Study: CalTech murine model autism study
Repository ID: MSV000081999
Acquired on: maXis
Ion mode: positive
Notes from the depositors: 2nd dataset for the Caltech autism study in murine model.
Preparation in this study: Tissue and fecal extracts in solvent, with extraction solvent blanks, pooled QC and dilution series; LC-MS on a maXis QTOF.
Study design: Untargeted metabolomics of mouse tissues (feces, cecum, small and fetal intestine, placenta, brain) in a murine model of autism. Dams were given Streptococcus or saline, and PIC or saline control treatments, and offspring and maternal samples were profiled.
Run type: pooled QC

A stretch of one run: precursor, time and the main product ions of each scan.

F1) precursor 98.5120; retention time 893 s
ions = [
    (77.9988, 8),
    (82.9964, 1),
    (86.0060, 5),
    (86.9607, 1),
    (87.0042, 100),
    (88.0041, 2),
    (90.9477, 5),
    (95.0094, 3),
    (96.0089, 82),
    (97.0096, 6)
]

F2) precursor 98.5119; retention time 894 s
ions = [
    (77.9984, 9),
    (82.9959, 1),
    (86.0070, 6),
    (87.0043, 100),
    (88.0041, 1),
    (90.9475, 5),
    (95.0114, 3),
    (96.0089, 66),
    (97.0097, 3)
]

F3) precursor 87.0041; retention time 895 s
ions = [
    (77.9974, 69),
    (85.0067, 32),
    (87.0056, 100)
]

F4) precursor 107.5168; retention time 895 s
ions = [
    (77.0013, 25),
    (84.9594, 11),
    (86.0062, 94),
    (87.0014, 25),
    (88.0044, 12),
    (88.9510, 21),
    (93.0215, 16),
    (95.0118, 100),
    (96.0052, 19),
    (97.9875, 19),
    (100.9475, 13),
    (104.9988, 11)
]

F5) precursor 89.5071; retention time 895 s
ions = [
    (77.9990, 9),
    (82.9978, 1),
    (86.0066, 8),
    (87.0041, 100)
]

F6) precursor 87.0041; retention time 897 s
ions = [
    (77.0013, 8),
    (77.9986, 12),
    (87.0045, 100)
]

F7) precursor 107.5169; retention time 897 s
ions = [
    (77.0010, 100),
    (84.0142, 26),
    (86.0099, 31),
    (88.9531, 29),
    (89.9532, 27),
    (90.9335, 23),
    (95.0107, 86),
    (96.9696, 38),
    (97.0103, 40),
    (97.9490, 51),
    (97.9867, 37),
    (104.9963, 54),
    (106.0006, 63)
]

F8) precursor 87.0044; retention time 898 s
ions = [
    (74.9405, 2),
    (75.0424, 1),
    (77.9989, 8),
    (82.9978, 1),
    (84.9601, 10),
    (87.0043, 100)
]

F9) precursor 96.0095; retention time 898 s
ions = [
    (77.0009, 3),
    (78.0007, 7),
    (79.0196, 1),
    (82.9949, 2),
    (86.0063, 40),
    (87.0040, 100),
    (87.9953, 1),
    (88.9505, 3),
    (90.9223, 1),
    (90.9481, 11),
    (94.0129, 5),
    (94.0646, 3),
    (96.0097, 68)
]

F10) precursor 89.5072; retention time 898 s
ions = [
    (77.0012, 2),
    (77.9995, 9),
    (82.9970, 1),
    (86.0066, 6),
    (87.0045, 100),
    (88.0061, 4)
]

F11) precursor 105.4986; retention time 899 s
ions = [
    (77.9402, 55),
    (78.0115, 24),
    (81.0142, 23),
    (86.0047, 42),
    (87.0061, 67),
    (88.9547, 26),
    (89.9428, 32),
    (90.0199, 100),
    (91.9566, 32),
    (93.0204, 24),
    (94.0115, 33),
    (95.0077, 26),
    (95.9507, 51),
    (100.9222, 27)
]

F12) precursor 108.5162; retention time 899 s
ions = [
    (77.0018, 2),
    (77.9994, 13),
    (81.9369, 2),
    (86.0062, 6),
    (87.0044, 100),
    (88.0056, 1),
    (90.9474, 8),
    (95.0110, 3),
    (96.0095, 42),
    (97.0100, 2),
    (99.0126, 1),
    (99.9476, 16),
    (100.9435, 1),
    (105.0135, 3)
]

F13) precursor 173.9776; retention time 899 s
ions = [
    (84.9604, 97),
    (90.9467, 66),
    (97.9694, 35),
    (111.9848, 100),
    (129.9980, 38),
    (130.9662, 32),
    (131.9293, 53),
    (131.9762, 78),
    (143.9768, 32),
    (148.9746, 43),
    (150.0139, 79),
    (150.9667, 80),
    (155.9763, 90),
    (159.9647, 43)
]

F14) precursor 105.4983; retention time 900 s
ions = [
    (79.0195, 27),
    (85.9464, 29),
    (87.0053, 74),
    (88.0043, 30),
    (88.9280, 38),
    (89.9618, 24),
    (90.0220, 50),
    (90.9487, 100),
    (94.0128, 64),
    (95.0108, 44),
    (95.9488, 25),
    (97.9499, 39),
    (97.9886, 40),
    (100.9412, 26)
]

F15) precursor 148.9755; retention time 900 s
ions = [
    (84.9581, 17),
    (85.9451, 44),
    (90.9516, 18),
    (97.9689, 19),
    (113.9632, 20),
    (123.9934, 20),
    (126.9715, 93),
    (128.9509, 17),
    (130.9645, 37),
    (131.9736, 33),
    (138.9541, 30),
    (140.9513, 100),
    (142.9838, 16),
    (144.9821, 35)
]

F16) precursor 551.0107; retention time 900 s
ions = [
    (95.0101, 7),
    (115.9590, 17),
    (133.9686, 9),
    (229.9207, 5),
    (245.9353, 6),
    (247.9325, 10),
    (250.9190, 5),
    (299.9249, 5),
    (321.9264, 9),
    (470.9852, 9),
    (525.9941, 8),
    (526.9919, 100),
    (527.4914, 24),
    (527.9900, 12)
]

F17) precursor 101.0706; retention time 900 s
ions = [
    (74.9371, 7),
    (78.9998, 5),
    (79.0201, 10),
    (83.9983, 7),
    (87.0025, 28),
    (88.0053, 36),
    (88.0240, 17),
    (88.0982, 3),
    (89.0010, 12),
    (90.9480, 47),
    (96.0109, 9),
    (97.0099, 100),
    (98.0070, 17),
    (99.0062, 10)
]

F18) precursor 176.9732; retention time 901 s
ions = [
    (79.0223, 12),
    (84.9595, 16),
    (91.0551, 30),
    (113.9637, 24),
    (115.9754, 14),
    (118.9382, 12),
    (132.9601, 18),
    (134.9559, 100),
    (135.9439, 27),
    (152.9661, 70),
    (153.9555, 24),
    (155.9725, 21),
    (159.9699, 27),
    (168.9584, 16)
]

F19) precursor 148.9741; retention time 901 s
ions = [
    (79.0191, 11),
    (84.9467, 11),
    (102.9728, 15),
    (108.9621, 13),
    (123.9613, 17),
    (126.9700, 100),
    (128.9557, 14),
    (130.0111, 16),
    (130.9666, 17),
    (133.9604, 13),
    (140.9499, 49),
    (141.9567, 12),
    (144.9828, 18),
    (148.9763, 25)
]

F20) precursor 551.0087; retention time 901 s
ions = [
    (115.9600, 22),
    (133.9716, 6),
    (184.9516, 9),
    (526.4925, 5),
    (526.9922, 100),
    (527.4933, 11),
    (527.9941, 7),
    (530.5021, 6),
    (536.9893, 7),
    (537.5150, 6),
    (538.5019, 74),
    (539.0001, 25),
    (539.5031, 16),
    (539.9527, 5)
]
